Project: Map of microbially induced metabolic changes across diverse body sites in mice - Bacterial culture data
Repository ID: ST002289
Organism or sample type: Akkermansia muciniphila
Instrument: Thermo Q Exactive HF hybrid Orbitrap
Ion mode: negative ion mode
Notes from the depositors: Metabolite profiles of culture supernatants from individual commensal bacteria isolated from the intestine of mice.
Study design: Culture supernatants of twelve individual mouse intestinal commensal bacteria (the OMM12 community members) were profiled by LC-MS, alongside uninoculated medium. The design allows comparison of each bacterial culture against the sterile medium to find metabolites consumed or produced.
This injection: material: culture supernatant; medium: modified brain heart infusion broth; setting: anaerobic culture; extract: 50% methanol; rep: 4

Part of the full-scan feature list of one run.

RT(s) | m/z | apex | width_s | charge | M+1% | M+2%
317 | 298.139 | 1.1e5 | 5 | 1 | 11 | -
318 | 129.019 | 2.5e5 | 6 | 1 | 5 | -
318 | 316.738 | 1.5e5 | 110 | - | - | -
318 | 157.871 | 1.4e5 | 20 | - | - | -
318 | 85.029 | 9.8e4 | 6 | - | - | -
318 | 173.008 | 6.5e5 | 5 | 1 | 6 | 1
320 | 162.838 | 7.5e4 | 24 | - | - | -
320 | 160.841 | 7.5e4 | 28 | - | - | -
321 | 146.923 | 2.2e5 | 55 | - | - | -
321 | 90.933 | 9.3e4 | 58 | - | - | -
321 | 192.928 | 2.3e5 | 52 | - | - | -
321 | 331.106 | 9.1e4 | 6 | - | - | -
321 | 148.918 | 9.1e4 | 53 | - | - | -
323 | 194.923 | 9.2e4 | 55 | - | - | -
324 | 331.106 | 9.6e4 | 6 | - | - | -
324 | 112.051 | 8.1e4 | 5 | - | - | -
325 | 214.082 | 1.5e5 | 5 | 1 | 8 | -
327 | 157.871 | 5.8e5 | 9 | - | - | -
327 | 314.113 | 4.5e5 | 5 | 1 | 16 | -
327 | 395.192 | 2.8e5 | 5 | 1 | 17 | 2
327 | 201.051 | 1.8e5 | 11 | 1 | 7 | -
327 | 199.072 | 4.1e6 | 5 | 1 | 9 | 1
327 | 267.059 | 2.9e5 | 5 | 1 | 9 | -
327 | 284.087 | 8.5e4 | 5 | 1 | 8 | -
327 | 399.150 | 8.3e4 | 5 | 1 | 17 | -
329 | 178.815 | 8.5e4 | 8 | - | - | -
330 | 80.916 | 1.5e5 | 8 | - | - | -
330 | 78.919 | 1.4e5 | 8 | - | - | -
330 | 201.821 | 2.8e5 | 8 | - | - | -
330 | 243.061 | 2.6e5 | 5 | 1 | 8 | -
330 | 199.823 | 2.0e5 | 8 | - | - | -
330 | 331.106 | 1.0e5 | 3 | - | - | -
330 | 203.819 | 8.7e4 | 8 | - | - | -
330 | 270.750 | 7.6e4 | 8 | - | - | -
334 | 256.093 | 1.2e5 | 5 | 1 | 9 | -
334 | 243.170 | 4.4e5 | 5 | 1 | 13 | -
335 | 214.082 | 2.9e5 | 5 | 1 | 8 | -
335 | 184.072 | 1.3e5 | 5 | 1 | 7 | -
335 | 298.139 | 7.3e4 | 5 | 1 | 13 | -
336 | 330.103 | 1.0e6 | 74 | 1 | 11 | 6
336 | 166.054 | 6.8e4 | 71 | 1 | 6 | -
337 | 167.020 | 8.1e4 | 4 | - | - | -
337 | 370.160 | 1.8e5 | 5 | 1 | 16 | -
339 | 91.003 | 4.4e5 | 17 | - | - | -
340 | 284.124 | 8.7e4 | 5 | 1 | 11 | -
341 | 331.107 | 9.7e4 | 20 | - | - | -
341 | 263.139 | 6.9e4 | 4 | 1 | 14 | 5
343 | 155.873 | 1.2e6 | 63 | 1 | 1 | 71
343 | 159.869 | 1.7e5 | 60 | - | - | -
343 | 181.071 | 2.1e5 | 17 | 1 | 6 | -
346 | 87.008 | 4.8e6 | 19 | 1 | 0 | 1
346 | 154.996 | 5.6e5 | 25 | - | - | -
346 | 197.006 | 3.1e5 | 17 | 1 | 4 | -
346 | 88.012 | 1.5e5 | 19 | - | - | -
346 | 372.114 | 1.4e5 | 16 | 1 | 12 | 7
346 | 144.967 | 8.2e4 | 20 | - | - | -
346 | 226.801 | 7.4e4 | 42 | - | - | -
349 | 229.155 | 2.0e6 | 5 | 1 | 11 | 1
349 | 84.009 | 1.7e5 | 6 | - | - | -
349 | 297.142 | 1.3e5 | 5 | 1 | 9 | -
350 | 291.097 | 2.0e5 | 5 | 1 | 13 | -
351 | 416.129 | 8.4e4 | 6 | 1 | 15 | -
352 | 224.802 | 2.4e5 | 39 | - | - | -
352 | 150.041 | 2.3e5 | 5 | 1 | 4 | -
352 | 370.160 | 1.6e5 | 5 | 1 | 17 | -
352 | 328.150 | 2.9e5 | 5 | 1 | 13 | -
352 | 132.867 | 2.6e5 | 32 | - | - | -
352 | 134.864 | 1.6e5 | 32 | - | - | -
352 | 134.865 | 1.1e5 | 31 | - | - | -
355 | 91.003 | 4.4e5 | 18 | - | - | -
355 | 232.938 | 1.9e5 | 25 | - | - | -
355 | 192.928 | 1.4e5 | 4 | - | - | -
358 | 249.135 | 2.8e5 | 5 | 1 | 11 | -
359 | 192.928 | 1.3e5 | 6 | - | - | -
360 | 441.197 | 8.8e4 | 4 | 1 | 22 | -
360 | 127.001 | 8.0e4 | 27 | - | - | -
361 | 326.207 | 8.3e4 | 8 | 1 | 15 | -
362 | 425.275 | 6.7e4 | 5 | 1 | 21 | -
365 | 453.197 | 6.1e5 | 5 | 1 | 21 | 2
365 | 102.948 | 2.1e5 | 18 | 1 | 3 | -
365 | 475.179 | 8.7e4 | 5 | 1 | 20 | -
365 | 180.899 | 7.9e4 | 23 | - | - | -
365 | 136.862 | 7.6e4 | 30 | - | - | -
365 | 144.943 | 6.8e4 | 29 | - | - | -
365 | 146.938 | 1.1e6 | 50 | 1 | 2 | 1
365 | 192.928 | 9.8e4 | 18 | - | - | -
366 | 227.139 | 4.5e5 | 5 | 1 | 10 | -
367 | 356.145 | 8.3e4 | 5 | 1 | 18 | -
368 | 190.928 | 1.7e6 | 49 | 1 | 3 | -
368 | 157.871 | 4.1e5 | 8 | - | - | -
368 | 331.107 | 8.9e4 | 25 | - | - | -
368 | 84.990 | 7.1e4 | 82 | - | - | -
370 | 168.066 | 2.2e5 | 18 | 1 | 8 | -
370 | 188.932 | 1.1e5 | 47 | - | - | -
371 | 215.139 | 1.5e5 | 4 | 1 | 9 | -
373 | 282.083 | 1.5e5 | 5 | 1 | 10 | -
373 | 185.056 | 8.1e4 | 6 | 1 | 7 | -
374 | 185.045 | 1.1e5 | 8 | 1 | 8 | -
374 | 261.127 | 8.8e4 | 5 | 1 | 12 | -
374 | 328.150 | 8.0e4 | 4 | 1 | 14 | -
376 | 112.963 | 9.9e4 | 4 | - | - | -
378 | 157.011 | 1.2e5 | 38 | 1 | 5 | -
378 | 121.913 | 7.0e4 | 38 | - | - | -
379 | 113.007 | 1.1e5 | 2 | - | - | -
380 | 178.880 | 1.3e6 | 71 | - | - | -
380 | 247.809 | 6.1e5 | 36 | - | - | -
380 | 394.889 | 3.9e5 | 28 | 1 | 6 | 8
380 | 258.915 | 3.6e5 | 38 | 1 | 4 | 2
380 | 249.807 | 2.6e5 | 35 | - | - | -
380 | 180.876 | 9.8e4 | 71 | - | - | -
381 | 180.878 | 5.6e5 | 71 | - | - | -
381 | 84.990 | 9.8e4 | 13 | - | - | -
382 | 233.103 | 6.4e5 | 6 | 1 | 11 | -
383 | 112.985 | 2.0e7 | 29 | 1 | 0 | 1
383 | 248.959 | 2.8e6 | 26 | 1 | 4 | -
383 | 316.946 | 1.8e6 | 25 | 1 | 5 | 2
383 | 384.934 | 8.0e5 | 25 | 1 | 7 | 2
383 | 452.921 | 4.8e5 | 21 | 1 | 8 | 3
383 | 326.902 | 3.7e5 | 30 | - | - | -
383 | 520.908 | 2.7e5 | 17 | 1 | 9 | -
383 | 536.882 | 1.6e5 | 19 | - | - | -
383 | 588.895 | 1.6e5 | 15 | 1 | 11 | 4
383 | 84.990 | 1.0e5 | 9 | - | - | -
383 | 489.270 | 9.2e4 | 7 | 1 | 32 | -
384 | 113.988 | 4.1e5 | 29 | - | - | -
385 | 180.972 | 2.0e6 | 27 | 1 | 3 | -
385 | 332.920 | 4.3e5 | 26 | - | - | -
385 | 400.907 | 2.8e5 | 25 | 1 | 7 | 7
385 | 468.895 | 2.3e5 | 25 | 1 | 8 | 9
386 | 462.876 | 1.1e5 | 28 | - | - | -
386 | 604.869 | 9.7e4 | 21 | 1 | 14 | -
386 | 112.963 | 9.5e4 | 3 | - | - | -
386 | 264.933 | 4.1e5 | 27 | 1 | 5 | 9
386 | 113.007 | 1.2e5 | 3 | - | - | -
387 | 112.963 | 1.0e5 | 3 | - | - | -
390 | 112.963 | 1.1e5 | 5 | - | - | -
390 | 113.008 | 7.6e4 | 3 | - | - | -
391 | 112.963 | 1.2e5 | 4 | - | - | -
391 | 410.863 | 7.0e4 | 31 | 1 | 7 | -
392 | 128.959 | 7.9e5 | 35 | - | - | -
392 | 229.082 | 1.7e5 | 5 | 1 | 8 | -
392 | 57.975 | 1.4e5 | 11 | - | - | -
392 | 196.946 | 1.1e5 | 27 | - | - | -
392 | 113.007 | 1.1e5 | 4 | - | - | -
394 | 225.061 | 1.4e5 | 8 | 1 | 7 | -
394 | 113.007 | 1.1e5 | 3 | - | - | -
395 | 112.963 | 1.1e5 | 7 | - | - | -
396 | 213.123 | 8.3e4 | 5 | 1 | 10 | -
397 | 331.107 | 6.7e4 | 9 | - | - | -
398 | 113.007 | 1.0e5 | 5 | - | - | -
398 | 261.123 | 7.1e4 | 5 | 1 | 19 | -
400 | 398.090 | 2.2e5 | 35 | 1 | 11 | 2
400 | 466.077 | 7.3e4 | 29 | 1 | 15 | -
400 | 157.871 | 3.7e5 | 32 | - | - | -
400 | 113.008 | 1.1e5 | 4 | - | - | -
401 | 306.918 | 3.0e5 | 3 | - | - | -
401 | 224.802 | 1.7e5 | 14 | - | - | -
401 | 374.905 | 1.2e5 | 3 | - | - | -
401 | 308.915 | 8.8e4 | 3 | - | - | -
401 | 112.963 | 8.4e4 | 5 | - | - | -
401 | 322.892 | 8.0e4 | 3 | - | - | -
401 | 254.904 | 6.7e4 | 3 | - | - | -
402 | 183.847 | 4.0e5 | 2 | - | - | -
402 | 180.899 | 2.7e5 | 15 | - | - | -
402 | 182.896 | 8.3e4 | 15 | - | - | -
402 | 255.821 | 9.3e5 | 6 | - | - | -
402 | 257.818 | 9.0e5 | 6 | - | - | -
402 | 118.930 | 1.2e5 | 6 | - | - | -
402 | 136.909 | 1.1e5 | 13 | - | - | -
402 | 125.873 | 7.7e4 | 7 | - | - | -
403 | 197.807 | 6.3e6 | 6 | 1 | 2 | 46
403 | 195.810 | 4.9e6 | 6 | 1 | 2 | -
403 | 201.801 | 6.2e5 | 6 | 1 | 2 | 7
403 | 205.839 | 3.5e5 | 6 | - | - | -
403 | 207.836 | 3.3e5 | 6 | - | - | -
403 | 193.815 | 3.2e5 | 6 | - | - | -
403 | 259.815 | 2.7e5 | 6 | - | - | -
403 | 181.837 | 1.4e5 | 6 | - | - | -
403 | 179.840 | 1.2e5 | 6 | - | - | -
404 | 266.803 | 4.3e5 | 3 | - | - | -
404 | 320.074 | 3.4e5 | 10 | 1 | 5 | -
404 | 284.774 | 2.0e5 | 7 | - | - | -
404 | 134.865 | 1.8e5 | 8 | - | - | -
404 | 282.776 | 1.2e5 | 6 | - | - | -
404 | 286.771 | 1.2e5 | 7 | - | - | -
404 | 342.732 | 8.6e4 | 7 | - | - | -
404 | 209.833 | 8.2e4 | 6 | - | - | -
404 | 384.716 | 8.1e4 | 7 | - | - | -
404 | 226.815 | 7.9e4 | 6 | - | - | -
404 | 168.857 | 7.9e4 | 6 | - | - | -
404 | 110.899 | 2.9e5 | 8 | - | - | -
404 | 166.860 | 7.5e4 | 7 | - | - | -
404 | 165.836 | 6.9e4 | 7 | - | - | -
405 | 92.928 | 9.8e6 | 9 | - | - | -
405 | 94.925 | 6.6e6 | 9 | - | - | -
405 | 96.922 | 1.1e6 | 9 | - | - | -
405 | 152.883 | 8.9e5 | 8 | - | - | -
405 | 91.003 | 5.0e5 | 51 | - | - | -
405 | 108.901 | 4.5e5 | 7 | - | - | -
405 | 160.841 | 1.2e7 | 8 | - | - | -
405 | 150.886 | 8.9e5 | 8 | - | - | -
405 | 268.800 | 7.8e5 | 8 | - | - | -
405 | 164.071 | 5.9e5 | 6 | 1 | 8 | -
405 | 210.841 | 4.4e5 | 8 | - | - | -
405 | 208.844 | 3.5e5 | 7 | - | - | -
405 | 212.838 | 2.0e5 | 8 | - | - | -
405 | 326.758 | 2.0e5 | 7 | - | - | -
405 | 328.755 | 1.6e5 | 8 | - | - | -
405 | 272.794 | 1.6e5 | 8 | - | - | -
405 | 232.058 | 1.6e5 | 6 | 1 | 9 | -
405 | 324.761 | 1.1e5 | 7 | - | - | -
405 | 386.714 | 7.8e4 | 7 | - | - | -
406 | 162.838 | 1.1e7 | 8 | 1 | 2 | 32
406 | 158.846 | 7.7e5 | 8 | - | - | -
406 | 132.867 | 4.9e5 | 8 | - | - | -
406 | 270.797 | 4.9e5 | 8 | - | - | -
406 | 266.803 | 4.6e5 | 4 | - | - | -
406 | 166.832 | 3.7e5 | 8 | - | - | -
406 | 154.880 | 2.9e5 | 7 | - | - | -
406 | 134.864 | 2.9e5 | 9 | - | - | -
406 | 161.842 | 2.5e5 | 8 | - | - | -
406 | 136.862 | 1.2e5 | 8 | - | - | -
406 | 113.989 | 9.9e4 | 2 | - | - | -
407 | 269.080 | 1.9e5 | 7 | 1 | 11 | 30
407 | 322.072 | 1.2e5 | 10 | 1 | 15 | -
407 | 378.033 | 1.1e5 | 9 | 1 | 13 | -
409 | 257.077 | 2.7e5 | 5 | 1 | 10 | -
409 | 201.124 | 1.7e5 | 5 | 1 | 8 | -
409 | 220.870 | 1.6e5 | 11 | - | - | -
409 | 218.873 | 1.5e5 | 11 | - | - | -
409 | 128.878 | 1.4e5 | 5 | - | - | -
409 | 276.831 | 1.3e5 | 11 | - | - | -
410 | 102.956 | 3.7e6 | 15 | 1 | 1 | 35
410 | 170.870 | 2.9e5 | 11 | - | - | -
410 | 228.902 | 2.5e5 | 9 | - | - | -
410 | 126.880 | 2.3e5 | 5 | - | - | -
410 | 172.867 | 1.9e5 | 5 | - | - | -
410 | 288.857 | 1.8e5 | 7 | - | - | -
410 | 278.828 | 1.8e5 | 10 | - | - | -
410 | 286.860 | 1.7e5 | 8 | - | - | -
410 | 160.915 | 1.3e5 | 12 | - | - | -
410 | 255.959 | 1.2e5 | 3 | - | - | -
410 | 162.912 | 8.5e4 | 12 | - | - | -
410 | 280.825 | 8.4e4 | 10 | - | - | -
410 | 257.956 | 7.7e4 | 3 | - | - | -
410 | 230.899 | 1.7e5 | 9 | - | - | -
410 | 265.988 | 1.2e5 | 5 | 1 | 6 | 29
411 | 130.087 | 8.2e5 | 11 | 1 | 7 | -
411 | 233.103 | 3.8e5 | 4 | 1 | 10 | 9
411 | 112.963 | 7.6e4 | 3 | - | - | -
412 | 383.228 | 3.4e5 | 5 | 1 | 17 | -
412 | 198.074 | 2.9e5 | 5 | 1 | 6 | -
412 | 170.943 | 3.0e5 | 11 | 1 | 3 | 31
412 | 296.889 | 2.4e5 | 7 | 1 | 3 | 66
412 | 168.066 | 1.9e5 | 13 | 1 | 8 | -
412 | 364.876 | 9.4e4 | 7 | - | - | -
412 | 276.016 | 9.1e4 | 11 | 1 | 8 | -
412 | 113.007 | 7.9e4 | 3 | - | - | -
413 | 238.931 | 5.6e5 | 9 | 1 | 3 | 33
413 | 126.904 | 4.3e5 | 42 | - | - | -
413 | 57.975 | 2.2e5 | 20 | - | - | -
413 | 112.963 | 9.5e4 | 7 | - | - | -
414 | 306.918 | 4.3e5 | 8 | 1 | 4 | 34
414 | 374.905 | 2.2e5 | 6 | 1 | 6 | 28
414 | 442.892 | 1.1e5 | 9 | 1 | 8 | 31
414 | 528.280 | 1.7e5 | 9 | 1 | 29 | 4
416 | 84.990 | 7.9e4 | 7 | - | - | -
418 | 113.988 | 3.6e5 | 28 | - | - | -
418 | 112.985 | 1.8e7 | 28 | 1 | 0 | 1
418 | 248.959 | 2.2e6 | 17 | 1 | 4 | 1
418 | 180.972 | 1.6e6 | 19 | 1 | 3 | 1
418 | 316.946 | 1.2e6 | 14 | 1 | 5 | 2
418 | 384.934 | 5.6e5 | 14 | 1 | 7 | 2
418 | 452.921 | 3.0e5 | 12 | 1 | 8 | 3
418 | 332.920 | 1.9e5 | 14 | 1 | 5 | 7
418 | 326.902 | 1.8e5 | 25 | 1 | 6 | -
418 | 201.124 | 1.6e5 | 35 | - | - | -
418 | 400.907 | 1.2e5 | 14 | 1 | 6 | 9
418 | 102.948 | 9.5e4 | 9 | - | - | -
418 | 468.894 | 8.6e4 | 12 | 1 | 8 | 10
418 | 331.105 | 8.1e4 | 18 | - | - | -
418 | 466.077 | 7.9e4 | 28 | 1 | 14 | -
418 | 588.895 | 7.6e4 | 9 | - | - | -
419 | 258.914 | 2.2e5 | 32 | - | - | -
419 | 264.933 | 1.9e5 | 18 | 1 | 5 | 7
419 | 394.889 | 1.5e5 | 19 | 1 | 7 | 3
419 | 520.908 | 1.4e5 | 12 | 1 | 9 | 3
420 | 124.007 | 2.3e5 | 5 | - | - | -
420 | 84.990 | 9.0e4 | 38 | - | - | -
420 | 157.011 | 8.2e4 | 44 | - | - | -
421 | 112.963 | 9.8e4 | 5 | - | - | -
422 | 339.056 | 3.0e5 | 5 | 1 | 12 | -
422 | 407.043 | 1.0e5 | 5 | 1 | 14 | -
422 | 113.007 | 8.1e4 | 3 | - | - | -
423 | 271.069 | 6.3e5 | 5 | 1 | 12 | 1
423 | 203.082 | 3.5e5 | 5 | 1 | 11 | -
423 | 113.007 | 9.4e4 | 4 | - | - | -
423 | 113.008 | 7.0e4 | 3 | - | - | -
424 | 157.871 | 2.3e5 | 62 | - | - | -
425 | 113.007 | 9.7e4 | 6 | - | - | -
427 | 207.088 | 1.0e5 | 6 | 1 | 9 | -
427 | 331.106 | 9.6e4 | 10 | - | - | -
427 | 112.963 | 8.3e4 | 4 | - | - | -
427 | 352.004 | 6.7e4 | 5 | - | - | -
427 | 252.145 | 1.9e5 | 5 | 1 | 11 | -
427 | 284.017 | 1.4e5 | 6 | 1 | 8 | 5
428 | 216.030 | 5.9e5 | 6 | 1 | 5 | 4
428 | 148.043 | 5.8e5 | 6 | 1 | 5 | 4
429 | 113.008 | 7.4e4 | 5 | - | - | -
430 | 331.103 | 1.2e5 | 38 | - | - | -
430 | 112.963 | 8.0e4 | 9 | - | - | -
430 | 331.103 | 7.0e4 | 3 | - | - | -
432 | 190.928 | 9.5e5 | 43 | - | - | -
432 | 91.003 | 4.8e5 | 20 | - | - | -
433 | 398.090 | 2.9e5 | 54 | 1 | 11 | -
433 | 180.878 | 1.8e5 | 22 | - | - | -
433 | 249.807 | 9.5e4 | 22 | - | - | -
435 | 215.066 | 3.6e5 | 7 | 1 | 7 | 1
435 | 283.053 | 8.7e4 | 7 | 1 | 8 | -
435 | 316.737 | 7.3e4 | 27 | - | - | -
436 | 91.003 | 4.8e5 | 32 | - | - | -
436 | 178.880 | 3.9e5 | 20 | 1 | 2 | -
437 | 146.938 | 5.6e5 | 44 | 1 | 2 | -
437 | 102.948 | 1.1e5 | 25 | - | - | -
437 | 499.202 | 7.2e4 | 6 | 1 | 21 | -
439 | 243.061 | 1.3e5 | 7 | 1 | 9 | -
440 | 286.176 | 9.5e4 | 5 | 1 | 12 | -
442 | 231.134 | 9.2e4 | 8 | 1 | 10 | -
442 | 105.989 | 7.1e4 | 72 | - | - | -
443 | 235.108 | 1.0e5 | 5 | 1 | 11 | -
444 | 262.001 | 9.2e4 | 6 | - | - | -
444 | 184.058 | 1.9e5 | 7 | 1 | 5 | -
445 | 180.066 | 5.2e5 | 5 | 1 | 9 | 1
445 | 248.053 | 4.9e5 | 5 | 1 | 10 | 1
445 | 116.071 | 3.2e5 | 7 | 1 | 5 | -
445 | 316.040 | 1.2e5 | 5 | 1 | 9 | -
446 | 387.113 | 1.1e5 | 17 | 1 | 14 | 2
448 | 330.202 | 8.6e4 | 9 | - | - | -
450 | 252.145 | 1.8e5 | 5 | 1 | 11 | -
450 | 298.151 | 1.3e5 | 5 | 1 | 13 | -
450 | 162.076 | 8.6e4 | 5 | 1 | 6 | -
453 | 305.017 | 1.9e5 | 3 | 1 | 8 | -
454 | 330.103 | 1.7e6 | 70 | 1 | 10 | 7
455 | 166.054 | 9.5e4 | 75 | 1 | 5 | -
459 | 248.959 | 3.9e5 | 13 | - | - | -
459 | 180.972 | 3.8e5 | 16 | 1 | 3 | 1
459 | 316.946 | 1.9e5 | 12 | 1 | 6 | 2
460 | 560.273 | 1.2e5 | 5 | 1 | 22 | 4
460 | 114.989 | 7.7e4 | 21 | - | - | -
460 | 384.934 | 7.6e4 | 12 | 1 | 6 | 2
463 | 187.108 | 5.3e5 | 5 | 1 | 8 | 1
463 | 255.095 | 9.1e4 | 5 | 1 | 8 | -
466 | 221.092 | 1.7e5 | 4 | 1 | 10 | -
466 | 244.129 | 9.5e4 | 4 | 1 | 10 | -
466 | 217.118 | 3.6e5 | 8 | 1 | 9 | -
466 | 231.134 | 2.6e5 | 7 | 1 | 11 | -
466 | 273.156 | 2.2e5 | 5 | 1 | 9 | -
466 | 319.161 | 1.1e5 | 5 | 1 | 13 | -
469 | 489.233 | 6.8e4 | 4 | 1 | 28 | -
470 | 473.205 | 3.4e5 | 5 | 1 | 21 | 5
470 | 344.181 | 9.5e4 | 4 | 1 | 15 | -
471 | 187.108 | 1.1e6 | 4 | 1 | 8 | -
471 | 219.080 | 1.9e5 | 4 | 1 | 9 | 4
471 | 255.095 | 1.4e5 | 3 | 1 | 8 | -
471 | 316.186 | 8.3e4 | 3 | 1 | 12 | -
473 | 247.809 | 2.6e5 | 33 | - | - | -
474 | 157.871 | 3.6e5 | 65 | 1 | 1 | 38
474 | 249.807 | 1.1e5 | 31 | - | - | -
474 | 316.737 | 8.1e4 | 26 | - | - | -
475 | 259.129 | 1.9e5 | 4 | 1 | 13 | -
476 | 155.873 | 9.6e5 | 69 | - | - | -
476 | 91.003 | 4.8e5 | 44 | - | - | -
476 | 224.802 | 2.3e5 | 18 | - | - | -
476 | 256.093 | 1.4e5 | 5 | 1 | 10 | -
479 | 134.865 | 1.1e5 | 14 | - | - | -
479 | 241.079 | 7.6e4 | 4 | - | - | -
479 | 226.801 | 7.3e4 | 18 | - | - | -
480 | 173.092 | 5.5e5 | 4 | 1 | 6 | -
480 | 132.867 | 2.6e5 | 14 | - | - | -
480 | 157.871 | 2.3e5 | 12 | - | - | -
480 | 134.864 | 1.6e5 | 23 | - | - | -
480 | 332.181 | 9.6e4 | 4 | 1 | 16 | -
480 | 136.862 | 8.0e4 | 10 | - | - | -
482 | 728.342 | 7.2e4 | 4 | 1 | 43 | -
482 | 387.113 | 2.5e6 | 4 | 1 | 15 | 2
482 | 118.050 | 8.8e5 | 5 | 1 | 4 | -
482 | 186.037 | 3.3e5 | 5 | 1 | 5 | -
482 | 455.100 | 1.3e5 | 4 | 1 | 15 | -
482 | 460.165 | 1.3e5 | 3 | 1 | 16 | -
482 | 301.150 | 1.0e5 | 3 | 1 | 14 | -
482 | 330.165 | 7.3e4 | 4 | 1 | 13 | -
483 | 259.129 | 6.8e5 | 5 | 1 | 11 | 1
483 | 650.386 | 2.4e5 | 4 | 1 | 33 | 5
483 | 203.103 | 1.8e5 | 3 | - | - | -
485 | 217.118 | 5.7e5 | 6 | 1 | 9 | -
485 | 235.075 | 8.1e4 | 3 | 1 | 6 | -
485 | 285.105 | 7.3e4 | 6 | - | - | -
485 | 342.165 | 7.7e4 | 4 | 1 | 15 | -
486 | 245.113 | 4.2e5 | 3 | 1 | 10 | 1
486 | 318.165 | 1.8e5 | 4 | 1 | 12 | -
